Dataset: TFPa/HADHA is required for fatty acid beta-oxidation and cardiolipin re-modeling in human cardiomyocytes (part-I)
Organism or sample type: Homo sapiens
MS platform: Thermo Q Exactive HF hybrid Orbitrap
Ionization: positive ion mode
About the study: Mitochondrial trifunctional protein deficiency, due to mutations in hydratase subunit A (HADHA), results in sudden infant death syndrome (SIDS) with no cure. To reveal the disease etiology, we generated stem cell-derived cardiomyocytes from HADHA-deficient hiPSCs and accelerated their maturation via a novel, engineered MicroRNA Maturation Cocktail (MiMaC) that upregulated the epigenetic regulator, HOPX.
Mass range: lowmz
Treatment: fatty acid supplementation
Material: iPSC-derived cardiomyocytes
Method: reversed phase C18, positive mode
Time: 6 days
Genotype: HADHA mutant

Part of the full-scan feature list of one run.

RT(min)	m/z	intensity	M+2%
4.98	816.5901	9.0e5	-
4.98	810.5252	2.7e5	-
4.98	152.0473	1.9e5	-
4.99	138.0913	3.2e5	-
5.00	774.5418	4.0e5	-
5.00	760.5344	1.7e5	-
5.00	185.1277	1.6e5	-
5.00	196.3992	1.3e6	-
5.00	807.0686	9.7e5	-
5.00	795.5738	9.2e5	-
5.00	817.5927	5.6e5	-
5.00	758.4154	5.1e5	-
5.00	812.1360	5.0e5	-
5.00	735.5634	5.0e5	-
5.00	604.5380	3.0e5	-
5.00	183.1356	2.1e5	-
5.01	762.5014	5.6e5	-
5.01	842.6287	4.1e5	-
5.01	843.6316	3.7e5	-
5.01	196.6497	3.2e5	-
5.01	214.1084	2.0e5	-
5.02	754.5364	6.1e5	-
5.02	828.6229	4.2e5	-
5.02	779.5788	1.6e5	-
5.02	822.5403	4.3e5	-
5.03	736.5280	4.6e5	-
5.03	195.1227	3.0e5	-
5.04	796.5839	1.5e6	14
5.04	889.5802	1.2e6	-
5.04	830.5668	7.3e5	-
5.04	300.1445	4.6e5	-
5.04	187.0616	4.5e5	-
5.04	911.5612	4.2e5	-
5.05	232.1195	9.9e5	-
5.05	135.0837	5.5e5	-
5.05	325.2204	3.4e5	-
5.05	413.2662	2.4e5	-
5.05	788.5157	1.8e6	11
5.05	596.6088	1.4e6	-
5.05	610.6241	6.8e5	-
